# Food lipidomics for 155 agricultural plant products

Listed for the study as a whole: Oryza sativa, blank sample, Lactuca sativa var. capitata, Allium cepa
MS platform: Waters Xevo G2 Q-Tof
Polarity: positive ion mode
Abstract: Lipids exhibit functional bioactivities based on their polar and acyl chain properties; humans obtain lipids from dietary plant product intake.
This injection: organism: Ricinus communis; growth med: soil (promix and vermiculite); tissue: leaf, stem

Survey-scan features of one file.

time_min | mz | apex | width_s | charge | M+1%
9.97 | 901.8368 | 5.4e2 | 2 | - | -
9.97 | 941.8700 | 4.2e2 | 2 | - | -
9.97 | 927.8749 | 3.0e2 | 3 | - | -
9.97 | 754.7447 | 1.3e3 | 6 | 1 | 76
9.97 | 169.1337 | 9.0e2 | 10 | - | -
9.97 | 1021.8589 | 4.3e2 | 1 | - | -
9.97 | 716.5226 | 3.4e2 | 3 | - | -
9.97 | 894.5405 | 3.3e2 | 2 | - | -
9.97 | 1066.9857 | 3.2e2 | 2 | - | -
9.98 | 859.8081 | 1.3e3 | 6 | - | -
9.98 | 939.8668 | 6.0e2 | 2 | - | -
9.98 | 1009.9073 | 1.3e3 | 4 | - | -
9.98 | 959.8846 | 5.7e2 | 3 | - | -
9.98 | 780.7662 | 1.0e3 | 2 | 1 | 77
9.98 | 139.1240 | 4.4e2 | 8 | - | -
9.98 | 850.7923 | 3.1e2 | 2 | - | -
9.98 | 756.5549 | 2.8e2 | 6 | - | -
9.99 | 933.8838 | 3.7e2 | 2 | - | -
9.99 | 859.8231 | 8.0e2 | 3 | - | -
9.99 | 151.1218 | 3.9e2 | 3 | - | -
9.99 | 165.0658 | 3.2e2 | 4 | - | -
9.99 | 936.8650 | 2.9e2 | 3 | - | -
9.99 | 199.1658 | 2.8e2 | 2 | - | -
10.00 | 780.7525 | 7.9e2 | 2 | - | -
10.00 | 279.1625 | 5.6e2 | 3 | - | -
10.00 | 895.8588 | 3.7e2 | 2 | - | -
10.00 | 893.5365 | 3.6e2 | 2 | - | -
10.00 | 873.5739 | 3.2e2 | 1 | - | -
10.00 | 536.4320 | 7.0e2 | 2 | - | -
10.00 | 427.3823 | 6.8e2 | 3 | - | -
10.00 | 111.0939 | 4.1e2 | 5 | - | -
10.00 | 756.5457 | 3.6e2 | 4 | - | -
10.00 | 537.4489 | 2.8e2 | 5 | - | -
10.01 | 758.5641 | 4.4e2 | 6 | - | -
10.01 | 183.1501 | 4.1e2 | 3 | - | -
10.01 | 766.6497 | 3.9e2 | 3 | - | -
10.01 | 755.7412 | 7.7e2 | 1 | - | -
10.01 | 958.8698 | 6.8e2 | 3 | - | -
10.01 | 147.9180 | 3.8e2 | 2 | - | -
10.02 | 170.1363 | 6.3e2 | 2 | - | -
10.02 | 129.1047 | 3.6e2 | 3 | - | -
10.02 | 1309.1631 | 2.8e2 | 2 | - | -
10.02 | 871.5665 | 1.2e3 | 3 | - | -
10.02 | 874.7796 | 3.6e2 | 5 | - | -
10.03 | 996.8951 | 1.3e3 | 5 | - | -
10.03 | 169.1311 | 9.3e2 | 2 | - | -
10.03 | 167.0348 | 4.9e2 | 5 | - | -
10.04 | 149.0235 | 1.1e3 | 23 | - | -
10.04 | 139.1176 | 3.3e2 | 2 | - | -
10.04 | 688.4918 | 2.9e2 | 3 | - | -
10.04 | 958.8865 | 1.0e3 | 5 | - | -
10.04 | 450.3593 | 6.1e2 | 2 | - | -
10.04 | 142.1225 | 5.7e2 | 1 | - | -
10.04 | 894.8437 | 5.0e2 | 2 | - | -
10.04 | 536.4450 | 4.6e2 | 2 | - | -
10.04 | 894.5607 | 3.7e2 | 4 | - | -
10.04 | 207.1691 | 3.3e2 | 2 | - | -
10.04 | 156.1379 | 2.9e2 | 2 | - | -
10.05 | 149.9308 | 1.8e3 | 2 | - | -
10.05 | 170.1291 | 1.2e3 | 3 | - | -
10.05 | 1147.8870 | 4.2e2 | 2 | - | -
10.05 | 1038.9219 | 2.8e2 | 5 | - | -
10.05 | 871.5871 | 1.0e3 | 5 | 1 | 73
10.05 | 873.5690 | 6.5e2 | 1 | - | -
10.05 | 409.3847 | 5.6e2 | 5 | - | -
10.05 | 852.7899 | 3.4e2 | 2 | - | -
10.05 | 1428.9913 | 3.1e2 | 2 | - | -
10.06 | 190.9574 | 9.7e2 | 8 | - | -
10.06 | 397.3951 | 3.2e2 | 3 | - | -
10.06 | 871.5477 | 5.0e2 | 1 | - | -
10.06 | 177.0554 | 2.9e2 | 1 | - | -
10.07 | 1149.8681 | 6.8e2 | 2 | - | -
10.07 | 997.9204 | 5.4e2 | 2 | 1 | 43
10.07 | 690.5061 | 6.3e2 | 8 | - | -
10.07 | 338.3384 | 3.7e2 | 4 | - | -
10.08 | 920.8625 | 4.3e2 | 3 | - | -
10.08 | 1000.9279 | 4.3e2 | 4 | - | -
10.08 | 874.7865 | 3.3e2 | 3 | - | -
10.09 | 1428.9664 | 4.6e2 | 2 | - | -
10.09 | 167.0313 | 4.1e2 | 4 | - | -
10.09 | 961.9110 | 3.5e2 | 2 | - | -
10.09 | 958.8747 | 1.7e3 | 5 | 1 | 71
10.09 | 1147.8779 | 6.6e2 | 4 | - | -
10.09 | 984.8934 | 1.1e3 | 6 | - | -
10.09 | 1148.8941 | 7.7e2 | 2 | - | -
10.09 | 301.2186 | 5.5e2 | 6 | - | -
10.09 | 392.2953 | 4.0e2 | 2 | - | -
10.09 | 158.1511 | 3.0e2 | 2 | - | -
10.10 | 1149.8720 | 9.8e2 | 5 | - | -
10.10 | 910.8415 | 8.2e2 | 5 | - | -
10.10 | 129.1034 | 5.6e2 | 3 | - | -
10.10 | 139.0493 | 4.9e2 | 1 | - | -
10.10 | 884.8338 | 4.2e2 | 1 | - | -
10.10 | 1061.0123 | 1.3e3 | 5 | - | -
10.10 | 872.5647 | 6.4e2 | 2 | - | -
10.11 | 536.4425 | 5.5e2 | 2 | - | -
10.11 | 198.1607 | 3.3e2 | 2 | - | -
10.11 | 936.8736 | 3.0e2 | 3 | - | -
10.11 | 170.1298 | 1.1e3 | 1 | - | -
10.11 | 537.4381 | 4.1e2 | 2 | - | -
